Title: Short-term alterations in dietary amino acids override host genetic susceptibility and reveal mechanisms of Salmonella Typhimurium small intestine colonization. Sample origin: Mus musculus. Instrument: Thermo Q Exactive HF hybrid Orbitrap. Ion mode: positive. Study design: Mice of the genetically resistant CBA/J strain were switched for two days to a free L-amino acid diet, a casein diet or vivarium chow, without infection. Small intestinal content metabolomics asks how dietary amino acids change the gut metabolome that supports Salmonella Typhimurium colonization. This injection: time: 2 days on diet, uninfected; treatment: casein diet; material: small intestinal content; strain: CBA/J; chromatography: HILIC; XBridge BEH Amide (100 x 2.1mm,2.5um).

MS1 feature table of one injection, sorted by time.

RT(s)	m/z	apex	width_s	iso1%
303	685.3698	6.1e5	5	-
303	478.2635	6.0e5	8	-
303	663.3880	2.2e6	5	30
303	794.4823	1.0e6	5	37
303	296.1491	6.1e5	5	-
304	578.2968	7.0e5	4	22
304	447.2020	4.8e5	4	-
304	777.0393	4.0e5	1	-
304	146.1176	3.2e6	2	-
304	112.0504	3.5e6	4	4
304	176.0918	1.3e6	5	11
304	188.0706	1.3e6	3	-
305	281.1494	2.2e6	5	16
305	249.1266	2.0e6	4	14
305	300.1916	1.8e6	6	-
305	403.2548	4.0e5	13	-
305	549.3202	2.0e6	7	33
305	266.0746	1.0e6	5	-
305	366.1869	5.2e5	4	-
305	257.0742	6.4e5	5	-
305	532.2936	5.0e5	9	-
306	112.0504	3.6e6	2	-
306	244.0928	3.5e6	5	-
306	74.0964	2.5e6	1	-
306	600.2914	1.3e6	19	-
306	366.2021	6.1e5	6	-
307	487.1781	8.6e5	4	-
307	118.0861	3.6e6	3	5
308	713.4551	1.6e6	5	41
308	312.1915	9.7e5	8	18
308	101.0598	5.3e5	5	-
309	195.1129	8.8e5	7	12
309	255.1586	1.5e6	7	14
309	92.0372	6.0e5	22	-
310	256.1682	4.0e5	7	-
310	74.0964	3.6e6	8	-
310	725.3344	6.3e5	6	39
311	309.1378	4.1e5	10	-
312	254.1692	5.2e5	2	-
312	531.3099	1.5e6	5	29
312	116.0705	5.9e5	9	-
312	616.2219	6.2e5	5	26
312	693.3625	4.9e5	5	33
313	86.0969	3.1e6	2	-
313	544.3117	6.3e5	6	29
313	581.2752	6.2e5	5	31
313	313.1216	5.0e5	5	20
314	494.8117	5.7e5	1	-
314	391.1973	5.2e5	5	23
315	74.0964	3.7e6	9	-
316	288.1917	1.2e6	8	-
316	116.0705	6.3e5	12	-
317	679.3830	7.8e5	11	-
317	757.4815	4.9e5	4	-
317	166.0863	1.6e6	1	-
317	183.0799	2.9e6	5	-
317	360.1915	4.1e5	17	-
318	314.1742	4.3e5	4	-
318	166.0863	1.4e6	1	-
318	251.1365	8.9e5	6	13
318	426.1802	1.2e6	6	21
318	483.2246	7.2e5	6	25
318	609.2508	6.7e5	5	32
319	461.2425	2.4e6	6	21
319	276.1342	4.0e5	8	-
319	347.0946	1.8e6	5	15
319	456.2072	1.4e6	5	22
319	389.2391	8.0e5	8	21
319	575.3183	4.3e5	5	30
319	216.1424	2.5e6	5	-
319	152.0567	1.1e6	1	-
319	517.2767	4.4e5	4	-
319	364.1862	4.1e5	21	-
320	87.0938	4.2e5	5	-
320	359.2286	1.3e6	5	20
320	658.3791	5.5e5	5	40
320	578.2969	4.3e5	3	26
320	693.3622	3.9e5	5	37
320	284.0987	3.3e6	2	-
320	237.1234	1.4e6	5	14
320	131.7181	4.2e5	6	-
320	132.4873	4.2e5	6	-
321	318.2022	9.1e5	8	23
321	152.0567	1.9e6	2	-
321	133.0989	7.0e5	6	-
321	535.2810	2.0e6	5	26
321	601.2971	1.4e6	8	31
321	166.0863	1.2e6	5	-
321	320.1637	7.1e5	5	15
321	330.2021	5.4e5	9	22
321	431.2862	4.8e5	4	23
321	415.2548	4.0e5	9	27
322	244.0791	5.0e5	8	-
322	516.2981	4.2e5	5	20
322	470.2971	4.0e5	6	24
322	284.0988	3.8e6	3	12
322	403.2549	7.5e5	5	24
322	84.9117	8.4e5	2	-
322	550.2669	5.2e5	7	-
322	152.0567	2.1e6	2	6
322	204.1424	9.4e5	4	8
323	345.2130	1.5e6	9	19
323	528.2849	1.5e6	6	26
323	306.0807	1.3e6	6	14
323	225.1209	9.2e5	5	13
323	521.2816	7.0e5	3	21
323	416.2502	5.4e5	4	24
323	352.1865	5.1e5	5	-
323	599.3395	6.1e5	9	-
323	367.1950	5.8e5	9	-
323	373.2444	4.0e5	4	24
323	274.1759	1.7e6	3	14
323	449.2392	7.1e5	3	28
324	74.0964	3.0e6	1	-
324	599.3164	8.8e5	3	31
324	577.3342	3.2e6	3	28
324	288.1916	8.5e5	3	17
324	276.1441	5.0e5	4	15
324	202.1186	7.7e5	8	10
324	296.1579	7.6e5	3	15
324	281.1495	6.0e5	3	14
325	312.1318	1.5e6	1	9
325	322.0547	1.3e6	2	11
325	84.9117	1.3e6	4	-
325	615.2901	1.3e6	2	32
325	383.1689	7.5e5	2	12
325	241.0948	6.2e5	2	10
325	86.9090	5.8e5	4	-
325	566.2409	5.5e5	2	24
325	326.1475	4.4e5	2	19
325	74.0964	3.3e6	2	-
326	350.1743	5.5e5	5	15
326	122.9245	7.5e5	1	-
326	208.0137	6.2e5	6	7
327	102.1278	4.7e5	14	-
327	74.0964	3.3e6	2	-
327	122.9244	1.7e6	1	-
328	248.1493	1.3e6	5	12
328	206.8859	1.0e6	2	-
328	442.2658	4.4e5	11	-
329	74.0964	3.2e6	2	-
329	357.2130	4.5e5	4	18
329	237.1233	4.0e5	4	13
330	206.8859	3.3e6	2	-
330	124.9226	1.4e6	2	-
331	260.0531	1.2e6	6	9
331	292.8452	2.1e6	4	4
331	458.7697	1.7e6	5	6
331	710.6536	5.7e5	6	15
332	542.7312	1.5e6	5	8
332	374.8084	9.8e5	4	5
332	208.8840	9.7e5	4	3
332	626.6923	7.2e5	5	-
332	794.6148	5.1e5	5	-
332	628.6904	4.7e5	5	9
334	551.2550	1.1e6	5	32
334	589.2108	5.6e5	6	28
334	309.9312	7.0e5	3	-
334	393.8926	7.4e5	3	-
334	390.1868	6.9e5	6	-
335	104.0529	2.2e6	2	-
335	343.0488	4.2e5	2	-
335	144.1019	4.7e5	6	-
336	102.0551	5.8e5	5	-
336	135.0276	5.4e5	6	-
336	590.1856	4.0e5	4	-
336	104.0529	3.1e6	4	5
336	552.2298	9.4e5	5	31
336	496.9381	4.3e5	2	-
336	117.7617	1.4e6	6	38
336	118.4118	1.3e6	5	-
336	412.9767	7.9e5	4	-
336	117.7603	6.6e5	6	-
337	119.0832	2.4e6	6	-
337	119.0924	9.6e5	2	-
337	134.0351	7.8e5	5	-
337	162.1237	6.8e5	7	-
338	209.9961	4.0e5	4	-
339	74.0964	3.1e6	1	-
339	257.1470	1.9e6	3	13
339	140.0682	1.7e6	5	-
339	102.1278	4.2e5	3	-
340	74.0964	3.4e6	5	-
340	203.1391	1.2e6	5	11
340	106.0863	6.8e5	3	-
340	324.1318	1.3e6	2	15
340	298.1162	1.2e6	2	15
340	389.2392	1.0e6	5	23
340	427.1952	8.0e5	2	24
340	271.1052	5.2e5	2	15
340	312.1318	1.2e6	2	14
340	342.1425	6.6e5	2	18
341	300.1440	4.0e5	5	-
341	274.1759	1.2e6	7	14
341	286.1760	1.7e6	8	-
341	233.1496	1.6e6	7	-
341	132.1019	1.4e6	19	-
341	102.0914	4.0e5	3	-
342	318.1481	9.0e5	4	13
342	397.2444	4.2e5	3	20
342	332.2178	7.7e5	4	19
342	304.1865	9.9e5	4	15
342	260.1604	7.4e5	7	-
343	223.1077	1.0e6	4	9
343	657.3081	9.9e5	4	-
343	383.2286	5.8e5	4	19
343	360.2126	5.1e5	6	20
343	634.2114	4.0e5	6	26
343	345.2131	4.8e5	4	-
343	300.1916	4.6e5	6	-
343	184.0638	8.3e5	4	-
343	558.1863	5.3e5	2	22
344	170.1628	2.9e6	1	-
344	162.0761	2.3e6	5	-
344	478.2394	4.2e5	5	-
344	171.1641	1.7e6	1	-
344	358.1970	8.6e5	5	-
344	102.0914	8.4e5	4	-
344	171.1623	7.8e5	3	-
344	630.3084	4.7e5	5	34
344	215.1391	2.4e6	7	10
344	243.1339	1.6e6	4	15
344	544.3115	7.6e5	5	-
344	266.1345	6.9e5	3	-
344	316.1866	6.7e5	5	16
344	285.1556	6.5e5	4	-
344	84.0447	5.3e5	2	-
344	104.0707	1.7e6	4	-
344	262.1284	4.4e5	4	-
345	615.2773	2.2e6	6	35
345	533.3254	1.2e6	7	-
345	294.1181	1.1e6	4	-
345	615.2887	1.1e6	6	-
345	362.1555	8.4e5	3	19
345	130.0499	8.1e5	3	-
345	221.0954	5.1e5	4	-
345	249.1080	4.3e5	4	-
345	276.1077	9.2e5	4	20
345	497.1334	9.1e5	4	27
345	205.0819	6.2e5	4	-
345	190.1267	5.7e5	5	-
345	208.0638	4.9e5	4	-
345	310.1607	4.8e5	4	-
345	171.7400	3.9e5	4	-
345	171.7375	9.3e5	4	-
345	170.6031	9.3e5	4	-
345	111.1477	6.8e5	4	-
345	170.6007	5.0e5	4	22
345	74.0964	3.4e6	2	-
345	271.1399	2.9e6	5	12
345	229.1547	1.8e6	4	16
345	871.3671	8.5e5	4	54
345	498.2882	7.2e5	6	31
345	519.2296	5.4e5	3	29
346	241.0818	1.6e6	4	14
346	473.2241	8.0e5	4	-
346	419.1769	4.3e5	3	-
346	854.3401	4.2e5	4	-
346	241.1546	4.2e5	5	-
346	272.1603	1.6e6	5	-
346	447.2083	1.2e6	4	21
347	384.1147	3.2e6	4	14
347	540.1632	1.3e6	4	18
347	408.1433	1.1e6	5	-
347	556.1370	9.9e5	5	-
347	92.0372	6.7e5	15	-
347	420.1609	5.9e5	5	-
347	717.3925	5.3e5	11	-
347	303.0709	4.7e5	4	-
347	304.1501	4.7e5	4	-
347	303.1297	7.7e5	5	-
347	212.1392	4.0e5	1	-
347	171.1739	1.6e6	4	-
347	297.0481	9.7e5	6	-
348	537.2190	6.3e5	3	29
348	84.0448	4.0e5	3	-
348	162.0761	2.4e6	6	8
348	281.0742	9.3e5	5	-
348	621.3273	1.1e6	6	28
348	102.1278	5.0e5	29	-
348	150.0584	1.9e6	3	-
348	494.8117	5.7e5	1	13
349	279.1339	1.6e6	10	-
349	643.3093	4.0e5	3	31
349	212.1394	9.9e5	4	12
350	122.0712	1.2e6	3	7
350	86.0969	4.0e5	19	-
350	144.0478	4.3e5	6	-
351	153.1584	3.1e6	2	-
352	74.0964	3.8e6	1	-
352	389.2392	6.6e5	7	18
354	74.0964	3.5e6	1	-
355	446.2608	6.2e5	16	24
356	700.3336	5.6e5	5	-
357	182.0814	2.6e6	1	-
357	165.0548	9.1e5	1	-
359	147.0441	1.2e6	1	-
359	189.1234	1.7e6	10	11
360	80.1313	1.1e6	2	-
360	308.1579	4.6e5	7	-
360	182.0760	4.1e5	2	-
360	223.1077	1.1e6	6	11
360	468.2429	6.2e5	7	-
360	211.1053	6.1e5	4	10
360	182.0758	4.3e5	2	-
361	119.0491	3.2e6	2	-
361	434.1889	3.2e6	6	18
361	282.1196	2.3e6	6	-
362	147.0441	3.3e6	2	-
362	204.0632	2.2e6	3	13
362	226.0450	6.9e5	4	10
362	528.2430	4.4e5	5	30
362	512.2691	1.1e6	6	27
362	119.0491	3.7e6	3	9
362	91.0545	2.2e6	3	10
362	184.0855	6.4e5	6	-
362	95.0494	1.4e6	3	8
362	230.1248	6.0e5	5	-
362	184.0879	4.6e5	6	-
363	80.1313	2.8e6	3	-
363	363.1548	1.3e6	4	-
363	220.0371	6.3e5	4	-
363	91.0546	2.0e6	3	-
363	490.2870	1.1e6	6	-
363	121.0647	5.5e5	6	-
363	80.1313	3.2e6	2	6
363	95.0494	1.5e6	2	-
363	663.8978	8.4e5	5	32
364	331.1974	5.3e5	5	-
364	859.4252	1.1e6	4	46
364	881.4071	7.3e5	4	51
364	664.3996	6.0e5	4	16
364	447.2235	3.9e5	8	-
364	363.1694	7.9e5	6	-
364	345.2131	5.4e5	5	19
365	80.1313	3.5e6	2	-
365	518.1534	2.5e6	3	22
365	912.5095	4.4e5	3	51
365	119.0833	4.3e5	7	-
365	533.3255	4.2e5	5	37
365	330.2021	7.1e5	7	21
365	127.1398	5.6e5	7	-
365	233.1496	4.5e5	6	-
365	375.2236	4.3e5	6	-
365	337.0793	2.8e6	5	13
365	795.4303	2.1e6	4	42
365	316.1866	1.2e6	7	-
365	498.2882	7.4e5	4	-
365	678.3514	6.2e5	5	42
365	77.2625	4.2e5	5	-
366	147.0441	1.7e6	2	-
366	516.2990	8.8e5	5	27
366	506.1869	5.9e5	4	26
366	81.0340	4.9e5	5	-
366	267.1339	4.6e5	6	-
366	695.1334	4.4e5	3	-
366	454.1583	1.2e6	4	20
366	271.1400	5.3e5	5	-
366	405.1977	4.2e5	4	20
366	172.1723	1.5e6	3	-
366	260.1604	7.6e5	7	-
366	138.0550	4.3e5	2	-
367	187.1078	3.5e6	1	-
367	229.1547	2.0e6	7	-
367	359.0612	1.1e6	5	14
367	282.1423	4.6e5	2	-
367	363.0685	4.1e5	3	15
367	338.1683	4.1e5	2	-
367	347.0947	2.3e6	2	12
367	244.0792	1.5e6	2	8
367	722.3153	9.3e5	6	34
367	138.0550	4.2e5	1	-
367	277.0893	4.0e5	2	8
368	162.0502	9.5e5	1	-
368	165.1314	8.0e5	2	-
368	700.3334	6.3e5	8	34
368	226.0450	9.0e5	2	7
369	162.0502	2.2e6	2	6
369	132.1019	5.3e5	50	-
369	138.0550	4.9e5	3	-
369	126.1364	1.2e6	2	-
370	165.1314	1.7e6	2	-
370	245.0743	5.4e5	5	-
370	158.9641	2.3e6	1	-
370	188.1111	1.3e6	2	6
370	201.0522	8.9e5	2	-
370	193.1509	3.3e6	2	-
370	74.0964	3.0e6	4	-
370	165.1313	1.7e6	1	7
371	298.0247	6.9e5	6	-
371	209.0896	4.2e5	5	-
371	201.0522	1.1e6	4	-
371	170.1627	8.6e5	6	-
372	184.0944	5.1e5	5	-
372	70.0651	3.1e6	3	7
372	245.0743	4.0e5	2	-
372	228.0217	2.7e6	2	8
372	297.0795	5.4e5	5	-
372	126.0218	1.0e6	1	-
372	223.0341	8.9e5	5	-
